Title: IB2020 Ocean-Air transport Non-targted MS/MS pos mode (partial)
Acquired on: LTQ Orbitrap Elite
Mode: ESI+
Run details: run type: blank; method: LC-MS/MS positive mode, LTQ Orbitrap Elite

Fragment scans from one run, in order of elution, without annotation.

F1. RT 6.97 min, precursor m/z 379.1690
{"peaks": [[62.9356,0.03],[99.9978,0.03],[100.1347,0.03],[115.0559,0.03],[182.0368,0.03],[191.1307,0.02],[193.0845,0.08],[273.1838,0.06],[284.3281,0.03],[291.1933,0.30],[295.8135,0.03],[299.1970,0.03],[317.2101,0.10],[319.0286,0.03],[319.1522,0.08],[321.1679,0.05],[321.2048,0.04],[329.3902,0.03],[336.7515,0.03],[361.2002,0.11],[365.1485,0.03],[379.1737,1.00]]}

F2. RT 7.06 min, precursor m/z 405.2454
{"peaks": [[113.0587,0.43],[115.9232,0.33],[137.9008,0.40],[148.0306,0.36],[169.9666,0.36],[195.8310,0.36],[244.9836,0.39],[296.0963,0.40],[317.2094,1.00],[347.1811,0.93],[374.9485,0.37]]}

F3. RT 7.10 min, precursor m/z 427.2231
{"peaks": [[114.8520,0.06],[123.0414,0.34],[164.9341,0.06],[165.8703,0.06],[179.1042,0.21],[181.0839,0.13],[183.0633,0.19],[193.1200,0.14],[195.0992,0.13],[196.0714,0.06],[197.0791,0.09],[197.8272,0.06],[223.0963,0.09],[228.7399,0.06],[235.1295,0.22],[237.1102,0.12],[239.0167,0.07],[255.1201,0.55],[271.1619,0.06],[295.1516,0.19],[363.4443,0.06],[427.2271,1.00]]}

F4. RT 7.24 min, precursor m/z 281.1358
{"peaks": [[80.9263,0.01],[90.9410,0.01],[105.8555,0.01],[108.9566,0.01],[133.0863,0.01],[162.8582,0.01],[171.0625,0.15],[173.9187,0.01],[193.0441,0.01],[223.0940,0.02],[245.1541,0.02],[281.1358,1.00]]}

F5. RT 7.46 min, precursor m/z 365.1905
{"peaks": [[52.9615,0.02],[56.0253,0.02],[62.0497,0.02],[64.9364,0.02],[70.0564,0.02],[86.0971,0.02],[193.0831,0.06],[216.0577,0.02],[221.0418,0.02],[251.1254,0.03],[293.1341,0.02],[305.1732,0.08],[307.1526,0.08],[319.1888,0.06],[327.1243,0.02],[347.1814,0.04],[347.2173,0.02],[357.7615,0.02],[365.1935,1.00]]}

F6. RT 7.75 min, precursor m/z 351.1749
{"peaks": [[72.9299,0.01],[96.9675,0.01],[100.9241,0.01],[123.0414,0.03],[146.8614,0.01],[162.8302,0.01],[193.0847,0.02],[197.0929,0.01],[205.9502,0.01],[207.9625,0.01],[256.8626,0.01],[263.1631,0.02],[277.1415,0.01],[291.1557,0.17],[293.1376,0.03],[293.1712,0.04],[305.1743,0.02],[322.2917,0.01],[333.2048,0.02],[351.1780,1.00]]}

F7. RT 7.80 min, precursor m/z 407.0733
{"peaks": [[123.0415,0.04],[136.0937,0.02],[215.1280,0.06],[233.1138,0.03],[235.1305,0.04],[293.1350,0.03],[293.1747,0.03],[307.1874,0.04],[319.2249,0.04],[334.0698,0.02],[341.1087,0.03],[347.1831,0.12],[349.1605,0.03],[349.1996,0.06],[391.2869,0.02],[394.9788,0.02],[407.0732,1.00]]}

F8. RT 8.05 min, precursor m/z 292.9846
{"peaks": [[50.0065,0.06],[52.9224,0.06],[57.0277,0.06],[71.0036,0.06],[71.0500,0.06],[113.9405,0.06],[119.8829,0.06],[151.0727,0.06],[172.0475,0.06],[223.1314,0.07],[247.1329,0.10],[247.2063,0.07],[265.1815,0.11],[275.1645,0.12],[275.2017,0.22],[292.9847,1.00]]}

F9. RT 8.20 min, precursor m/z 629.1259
{"peaks": [[128.0689,0.04],[142.8364,0.04],[176.8242,0.03],[193.0494,0.23],[207.8555,0.04],[209.2581,0.03],[225.2051,0.03],[225.7614,0.04],[233.0409,0.04],[237.0750,0.10],[245.0428,0.07],[249.0754,0.63],[277.0690,0.09],[289.0669,0.16],[319.8813,0.04],[406.3388,0.04],[407.0735,0.17],[425.0839,0.06],[437.0835,0.17],[481.1093,0.30],[556.5012,0.04],[629.1242,1.00]]}

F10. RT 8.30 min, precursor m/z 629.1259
{"peaks": [[177.0885,0.03],[193.0490,0.05],[207.0985,0.06],[219.0648,0.03],[233.0425,0.01],[237.0759,0.02],[245.0421,0.01],[249.0751,0.11],[277.0688,0.01],[283.1495,0.02],[289.0678,0.05],[381.0598,0.01],[407.0717,0.03],[425.0823,0.01],[437.0840,0.06],[481.1096,0.10],[482.1067,0.01],[629.1249,1.00]]}

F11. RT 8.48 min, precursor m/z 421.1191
{"peaks": [[111.0055,0.04],[249.1110,0.04],[293.1726,0.04],[307.0920,0.05],[315.2298,0.11],[333.2044,0.04],[333.2391,0.45],[337.0568,0.06],[341.2451,0.04],[357.0840,0.03],[359.2551,0.06],[361.1973,0.08],[363.2513,0.06],[375.0909,0.21],[377.2693,0.05],[380.0950,0.11],[385.2362,0.04],[393.1020,0.81],[398.1078,1.00],[403.2446,0.16],[416.1183,0.81],[421.1236,0.12]]}

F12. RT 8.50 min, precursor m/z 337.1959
{"peaks": [[67.0927,0.01],[70.9028,0.01],[109.0632,0.01],[121.1002,0.01],[123.0409,0.01],[123.0796,0.02],[133.9868,0.01],[135.1276,0.01],[152.9925,0.01],[181.0838,0.02],[195.0736,0.01],[223.1292,0.01],[263.1615,0.01],[277.1390,0.02],[279.1535,0.02],[279.1923,0.02],[291.1920,0.02],[319.1829,0.01],[319.2209,0.02],[337.1968,1.00]]}

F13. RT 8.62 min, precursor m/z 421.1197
{"peaks": [[63.0675,0.11],[67.9239,0.10],[80.1061,0.12],[93.9637,0.14],[113.9833,0.10],[123.0421,0.11],[152.8746,0.12],[153.0769,0.11],[186.0910,0.12],[207.1009,0.13],[209.0797,0.11],[213.7514,0.13],[265.1024,0.12],[275.1604,0.19],[349.1988,0.11],[361.1980,0.31],[363.2495,0.44],[375.1775,0.12],[393.1010,1.00],[398.1058,0.53],[403.2443,0.20],[416.1155,0.48]]}

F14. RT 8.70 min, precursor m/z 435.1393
{"peaks": [[243.1584,0.10],[284.9868,0.04],[302.9976,0.04],[327.0342,0.03],[355.0635,0.03],[375.2495,0.05],[377.2281,0.04],[389.1079,0.16],[394.1100,0.12],[407.1175,0.60],[412.1230,1.00],[430.1336,0.79]]}

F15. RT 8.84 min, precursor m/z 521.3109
{"peaks": [[261.1306,0.19],[353.1237,1.00],[521.3117,0.22]]}

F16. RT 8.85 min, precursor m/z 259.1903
{"peaks": [[54.0394,0.62],[60.0041,0.53],[76.0390,1.00],[87.0644,0.52],[99.0767,0.57],[140.8915,0.53],[149.0886,0.51],[153.0893,0.54],[165.0939,0.51],[175.1477,0.51],[192.0337,0.65],[231.1734,0.89],[232.0691,0.50],[241.1566,0.92]]}

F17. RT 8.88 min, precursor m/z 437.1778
{"peaks": [[191.0363,0.04],[205.0518,0.04],[232.0755,0.06],[233.0832,0.14],[235.0625,0.08],[246.0908,0.06],[247.0987,0.08],[274.1231,0.03],[311.1516,0.04],[334.1671,0.32],[352.1777,0.05],[391.1047,0.06],[396.1117,0.08],[408.1196,0.03],[409.1169,0.26],[413.1261,0.04],[414.1228,0.59],[432.1339,1.00]]}

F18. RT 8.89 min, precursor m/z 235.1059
{"peaks": [[111.0535,0.21],[151.0389,0.50],[152.0422,0.03],[235.1060,1.00]]}

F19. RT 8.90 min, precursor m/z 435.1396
{"peaks": [[351.0713,0.03],[369.0807,0.06],[389.1071,0.23],[390.1102,0.04],[394.1111,0.10],[407.1181,0.76],[408.1208,0.12],[412.1232,1.00],[413.1259,0.19],[430.1339,0.64],[431.1367,0.11],[435.1394,0.12]]}

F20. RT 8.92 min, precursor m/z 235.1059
{"peaks": [[111.0534,0.16],[151.0388,0.44],[235.1058,1.00]]}

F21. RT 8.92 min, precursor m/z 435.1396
{"peaks": [[351.0710,0.03],[369.0811,0.11],[389.1070,0.31],[390.1096,0.05],[394.1115,0.07],[407.1179,1.00],[408.1208,0.17],[412.1230,0.68],[413.1257,0.14],[430.1340,0.44],[431.1367,0.09],[435.1392,0.08]]}

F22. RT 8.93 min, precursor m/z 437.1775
{"peaks": [[205.0520,0.03],[218.0600,0.20],[219.0675,0.45],[231.0677,0.09],[232.0755,0.42],[233.0833,0.15],[235.0627,0.05],[246.0897,0.04],[273.1141,0.07],[274.1222,0.10],[299.0247,0.09],[311.0233,0.10],[313.0400,0.05],[353.0690,0.07],[371.0789,0.06],[391.1059,0.15],[396.1106,0.07],[408.1215,0.08],[409.1171,0.78],[414.1228,0.56],[427.1292,0.05],[432.1340,1.00]]}

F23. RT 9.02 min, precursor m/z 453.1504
{"peaks": [[60.9864,0.06],[69.0448,0.12],[92.9093,0.07],[97.9618,0.07],[127.9055,0.06],[141.1533,0.06],[143.0130,0.06],[149.0368,0.06],[152.8479,0.08],[167.0059,0.07],[173.0981,0.07],[249.0915,0.10],[256.7289,0.07],[265.1404,0.07],[286.8511,0.06],[346.3144,0.07],[353.0739,0.14],[391.2485,0.07],[407.1176,0.21],[412.1210,0.18],[430.1329,1.00],[448.1443,0.52]]}

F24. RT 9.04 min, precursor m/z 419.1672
{"peaks": [[127.0681,0.21],[153.1000,0.24],[190.8918,0.35],[272.2633,0.21],[283.9409,0.24],[310.0382,0.25],[320.6881,0.21],[342.9196,0.22],[353.0622,0.35],[359.2164,0.40],[361.2327,0.40],[391.1467,1.00],[409.1533,0.41]]}

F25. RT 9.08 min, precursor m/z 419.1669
{"peaks": [[57.0283,0.16],[65.0189,0.15],[80.9113,0.17],[83.9631,0.14],[146.1362,0.15],[152.0175,0.18],[157.1154,0.15],[172.1679,0.18],[200.1010,0.15],[203.1067,0.24],[205.1920,0.16],[263.1229,0.18],[291.0161,0.17],[331.2281,0.17],[359.2215,0.42],[361.2339,1.00],[365.2912,0.16],[380.4704,0.16],[391.1472,0.29],[401.2665,0.25]]}

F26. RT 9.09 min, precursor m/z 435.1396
{"peaks": [[369.0812,0.14],[389.1069,0.29],[407.1177,1.00],[412.1230,0.28],[430.1339,0.20]]}

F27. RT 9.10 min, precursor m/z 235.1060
{"peaks": [[111.0533,0.16],[151.0387,0.47],[235.1057,1.00]]}

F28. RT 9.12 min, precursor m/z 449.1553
{"peaks": [[299.0035,0.08],[313.0186,0.09],[317.0124,0.04],[327.0349,0.05],[365.0872,0.05],[383.0968,0.12],[385.1154,0.03],[403.1221,0.18],[408.1263,0.14],[421.1337,0.65],[426.1390,1.00],[444.1497,0.86],[449.1612,0.13]]}

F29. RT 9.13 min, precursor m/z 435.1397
{"peaks": [[207.1358,0.03],[321.2021,0.03],[333.2011,0.03],[347.2901,0.06],[361.2346,0.03],[369.0798,0.14],[375.2502,0.11],[377.2280,0.05],[377.2662,0.07],[387.0917,0.03],[389.1070,0.25],[394.1154,0.04],[407.1174,1.00],[412.1233,0.29],[417.2967,0.03],[430.1345,0.24]]}

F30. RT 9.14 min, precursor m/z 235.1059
{"peaks": [[111.0533,0.17],[151.0387,0.46],[235.1057,1.00]]}

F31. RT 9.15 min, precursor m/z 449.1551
{"peaks": [[299.0026,0.04],[327.0323,0.04],[365.0864,0.05],[383.0968,0.17],[385.1125,0.03],[403.1226,0.22],[408.1263,0.13],[421.1336,0.97],[426.1389,1.00],[444.1495,0.89],[449.1570,0.15]]}

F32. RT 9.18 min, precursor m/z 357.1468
{"peaks": [[275.1987,0.02],[296.2942,0.22],[357.1462,1.00]]}

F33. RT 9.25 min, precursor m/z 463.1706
{"peaks": [[217.0663,0.03],[231.0822,0.03],[254.9761,0.06],[268.9915,0.07],[301.1606,0.06],[375.2828,0.03],[383.0962,0.27],[397.1110,0.06],[401.1052,0.03],[417.1376,0.09],[422.1410,0.11],[435.1487,0.35],[440.1539,1.00],[458.1642,0.94],[463.1724,0.17]]}

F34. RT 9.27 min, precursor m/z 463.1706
{"peaks": [[217.0664,0.04],[254.9763,0.06],[268.9924,0.05],[301.1599,0.05],[375.2844,0.05],[379.1012,0.08],[383.0970,0.24],[397.1129,0.28],[401.1051,0.05],[406.1089,0.04],[415.1206,0.04],[417.1375,0.11],[421.1338,0.06],[422.1410,0.16],[435.1487,0.53],[440.1539,1.00],[458.1641,0.88],[463.1727,0.18]]}

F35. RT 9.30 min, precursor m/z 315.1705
{"peaks": [[114.9612,0.04],[153.1022,0.04],[154.1084,0.42],[155.1121,0.03],[170.0855,0.79],[171.0890,0.06],[186.1648,0.03],[315.1707,1.00]]}

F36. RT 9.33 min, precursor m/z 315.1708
{"peaks": [[114.9611,0.03],[153.1021,0.03],[154.1084,0.31],[170.0855,0.63],[186.1648,0.03],[315.1707,1.00]]}

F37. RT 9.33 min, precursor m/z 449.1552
{"peaks": [[229.0299,0.07],[285.0950,0.08],[365.0860,0.05],[381.0808,0.03],[383.0974,0.12],[403.1227,0.20],[408.1244,0.08],[421.1331,1.00],[426.1380,0.46],[444.1497,0.41],[449.1526,0.05]]}

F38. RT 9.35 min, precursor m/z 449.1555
{"peaks": [[299.1107,0.05],[326.9639,0.04],[365.0910,0.03],[367.1046,0.04],[381.0803,0.04],[383.0963,0.15],[403.1228,0.25],[408.1359,0.04],[421.1341,1.00],[426.1389,0.30],[444.1516,0.25]]}

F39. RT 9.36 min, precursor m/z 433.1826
{"peaks": [[62.9846,0.10],[69.9461,0.08],[71.9415,0.08],[96.0391,0.08],[125.1308,0.08],[131.9594,0.09],[160.0413,0.09],[165.1123,0.10],[215.0307,0.15],[240.9050,0.10],[280.6951,0.10],[295.9321,0.10],[315.1580,0.11],[345.2780,0.20],[360.9471,0.09],[371.2068,0.10],[373.2350,0.22],[405.1609,1.00],[410.1194,0.16],[415.2724,0.49],[423.1722,0.50]]}

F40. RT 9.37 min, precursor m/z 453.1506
{"peaks": [[220.0550,0.44],[221.0629,0.37],[232.0755,0.13],[233.0627,0.09],[234.0706,0.84],[235.0786,0.19],[248.0855,0.21],[261.0961,0.10],[289.1271,0.13],[290.1333,0.20],[301.0199,0.32],[313.0197,0.44],[315.0351,0.19],[317.0121,0.10],[327.0346,0.15],[341.0507,0.09],[355.0652,0.34],[369.0834,0.22],[425.1300,1.00],[430.1351,0.32],[443.1408,0.13],[448.1457,0.76]]}

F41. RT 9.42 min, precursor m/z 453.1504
{"peaks": [[207.0466,0.08],[218.0590,0.09],[220.0548,0.53],[221.0622,0.30],[234.0701,0.55],[235.0776,0.11],[248.0878,0.14],[261.0937,0.12],[289.1255,0.12],[290.1324,0.18],[299.0045,0.17],[301.0195,0.33],[313.0194,0.41],[315.0344,0.11],[327.0355,0.15],[341.0511,0.15],[355.0657,0.29],[369.0826,0.22],[425.1295,1.00],[430.1365,0.12],[443.1413,0.17],[448.1452,0.59]]}

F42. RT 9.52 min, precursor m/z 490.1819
{"peaks": [[54.0052,0.05],[55.9340,0.06],[66.0630,0.06],[78.9183,0.06],[104.1060,0.12],[120.1197,0.08],[122.8788,0.06],[166.0318,0.06],[169.0175,0.07],[208.7830,0.07],[229.2272,0.07],[254.1599,0.06],[280.9561,0.08],[304.7493,0.06],[312.9467,0.59],[402.3066,0.07],[406.1190,0.06],[444.1258,1.00],[467.1419,0.18]]}

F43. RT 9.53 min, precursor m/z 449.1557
{"peaks": [[367.0986,0.04],[383.0970,0.16],[385.1110,0.05],[403.1229,0.39],[421.1338,1.00],[426.1391,0.16],[444.1502,0.11]]}

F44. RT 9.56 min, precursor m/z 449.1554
{"peaks": [[367.0999,0.03],[383.0967,0.15],[385.1110,0.05],[403.1229,0.37],[421.1335,1.00],[426.1386,0.17],[444.1494,0.12]]}

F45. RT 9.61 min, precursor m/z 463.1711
{"peaks": [[299.0029,0.03],[313.0201,0.04],[327.0348,0.03],[341.0495,0.04],[379.1010,0.05],[383.0962,0.04],[397.1125,0.26],[399.1331,0.03],[417.1382,0.27],[422.1439,0.09],[435.1494,1.00],[440.1544,0.80],[458.1654,0.70],[463.1719,0.14]]}

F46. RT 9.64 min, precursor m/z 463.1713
{"peaks": [[383.0967,0.03],[397.1131,0.17],[399.1263,0.04],[417.1386,0.25],[422.1427,0.09],[435.1497,1.00],[440.1550,0.62],[458.1658,0.49],[463.1704,0.11]]}

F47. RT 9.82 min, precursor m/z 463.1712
{"peaks": [[397.1126,0.13],[417.1385,0.24],[422.1423,0.06],[435.1496,1.00],[436.1523,0.04],[440.1546,0.43],[458.1657,0.36],[463.1713,0.08]]}

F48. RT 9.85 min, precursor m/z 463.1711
{"peaks": [[381.1147,0.03],[397.1126,0.14],[417.1389,0.30],[422.1422,0.04],[435.1496,1.00],[436.1530,0.04],[440.1547,0.25],[458.1656,0.17],[463.1725,0.04]]}

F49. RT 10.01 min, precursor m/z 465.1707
{"peaks": [[195.0673,0.08],[204.0441,0.23],[205.0519,0.12],[218.0597,0.42],[273.1143,0.07],[285.0087,0.24],[297.0084,0.44],[299.0238,0.20],[301.1460,0.09],[311.0240,0.24],[325.0395,0.18],[339.0551,0.17],[353.0709,0.17],[381.1029,0.23],[383.1173,0.09],[395.1029,0.12],[399.1136,0.14],[419.1381,0.22],[437.1492,1.00],[442.1563,0.07],[455.1611,0.10],[460.1650,0.13]]}

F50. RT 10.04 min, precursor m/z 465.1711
{"peaks": [[195.0678,0.07],[204.0446,0.22],[205.0526,0.11],[218.0599,0.38],[285.0091,0.19],[297.0091,0.34],[299.0244,0.18],[301.0042,0.08],[301.1461,0.10],[311.0245,0.19],[325.0402,0.16],[339.0556,0.17],[353.0724,0.15],[381.1032,0.21],[383.1176,0.09],[395.1034,0.13],[399.1126,0.12],[419.1384,0.20],[437.1500,1.00],[442.1549,0.06],[455.1598,0.09],[460.1672,0.11]]}

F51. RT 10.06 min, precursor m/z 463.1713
{"peaks": [[381.1160,0.05],[397.1131,0.16],[399.1279,0.10],[417.1392,0.58],[435.1498,1.00],[440.1548,0.14],[458.1660,0.08]]}

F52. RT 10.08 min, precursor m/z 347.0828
{"peaks": [[248.1560,0.01],[251.1441,0.01],[266.1674,0.01],[347.0821,1.00]]}

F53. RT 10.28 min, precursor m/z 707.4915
{"peaks": [[56.0163,0.01],[57.9352,0.01],[68.9617,0.01],[69.0452,0.02],[69.0684,0.01],[74.9207,0.01],[89.0206,0.01],[89.0599,0.02],[113.0903,0.01],[133.0861,0.01],[138.0011,0.01],[183.1494,0.01],[376.2905,0.01],[438.0482,0.01],[549.5267,0.01],[587.4143,0.02],[661.5212,0.01],[707.4832,1.00]]}

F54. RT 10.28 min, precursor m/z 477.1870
{"peaks": [[69.0446,0.06],[198.9937,0.04],[215.0514,0.03],[245.0612,0.04],[275.0734,0.03],[327.1764,0.11],[357.1866,0.06],[387.1981,0.09],[393.1175,0.04],[395.1352,0.03],[409.1075,0.03],[411.1267,0.13],[415.3489,0.04],[417.2095,0.14],[419.3111,0.04],[429.1373,0.04],[431.1541,0.24],[436.1576,0.04],[447.2195,0.18],[449.1646,1.00],[454.1699,0.31],[472.1803,0.30]]}

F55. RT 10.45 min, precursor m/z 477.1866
{"peaks": [[279.0623,0.05],[411.1282,0.10],[431.1541,0.22],[436.1572,0.07],[449.1651,1.00],[454.1701,0.47],[472.1808,0.42]]}

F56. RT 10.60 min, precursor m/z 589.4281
{"peaks": [[233.0418,0.05],[234.0439,0.01],[357.2988,0.02],[589.4207,1.00]]}

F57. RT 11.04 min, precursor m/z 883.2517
{"peaks": [[75.0968,0.58],[142.8934,0.73],[181.1331,0.71],[196.9077,0.63],[197.2236,0.73],[244.2571,0.61],[247.1920,1.00],[258.3262,0.63],[304.0176,0.65],[500.8310,0.67],[522.3064,0.73],[756.8233,0.70],[795.4140,0.77],[837.4021,0.67]]}

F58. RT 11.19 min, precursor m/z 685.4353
{"peaks": [[685.4348,1.00]]}

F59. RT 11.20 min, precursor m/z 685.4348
{"peaks": [[670.4088,0.01],[685.4345,1.00]]}

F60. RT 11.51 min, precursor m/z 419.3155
{"peaks": [[57.0708,0.07],[71.0861,0.52],[85.1009,0.33],[143.0955,0.05],[149.0232,1.00],[167.0345,0.08],[177.9194,0.05],[215.8214,0.05],[237.9175,0.06],[287.0881,0.05],[419.3132,0.12]]}

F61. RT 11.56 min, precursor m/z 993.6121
{"peaks": [[81.1061,0.01],[102.9824,0.01],[120.1327,0.02],[128.8249,0.01],[179.2319,0.01],[201.1117,0.02],[277.7939,0.01],[298.0181,0.01],[313.2364,0.07],[401.2153,0.02],[464.8228,0.01],[481.2768,0.15],[486.8368,0.01],[535.3227,0.16],[536.3215,0.04],[551.6070,0.01],[681.3806,0.09],[682.3838,0.02],[735.4164,0.05],[736.4265,0.02],[881.4612,0.03],[993.6089,1.00]]}

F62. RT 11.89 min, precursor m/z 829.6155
{"peaks": [[62.0774,0.05],[63.8987,0.05],[68.0130,0.05],[109.0910,0.05],[109.9584,0.05],[120.9245,0.05],[182.8384,0.05],[195.0992,0.10],[286.1553,0.05],[320.9940,0.05],[321.2388,0.22],[337.2758,0.08],[354.8602,0.08],[425.9514,0.05],[444.2165,0.04],[529.3412,0.05],[531.3654,1.00],[585.9560,0.05],[596.4943,0.05],[657.5001,0.18],[686.8920,0.05],[829.6124,0.66]]}

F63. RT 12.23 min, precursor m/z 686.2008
{"peaks": [[91.0572,0.52],[114.0734,0.10],[149.0453,0.12],[167.0550,0.28],[223.0632,0.17],[225.0427,0.30],[227.0224,0.09],[227.0407,0.09],[239.0951,0.56],[240.0957,0.16],[241.0918,0.17],[285.0077,0.17],[299.0617,0.42],[301.0608,0.19],[303.0208,0.09],[355.0701,0.46],[356.0677,0.15],[357.0681,0.26],[359.0279,1.00],[360.0288,0.51],[361.0253,1.00],[373.0812,0.10]]}
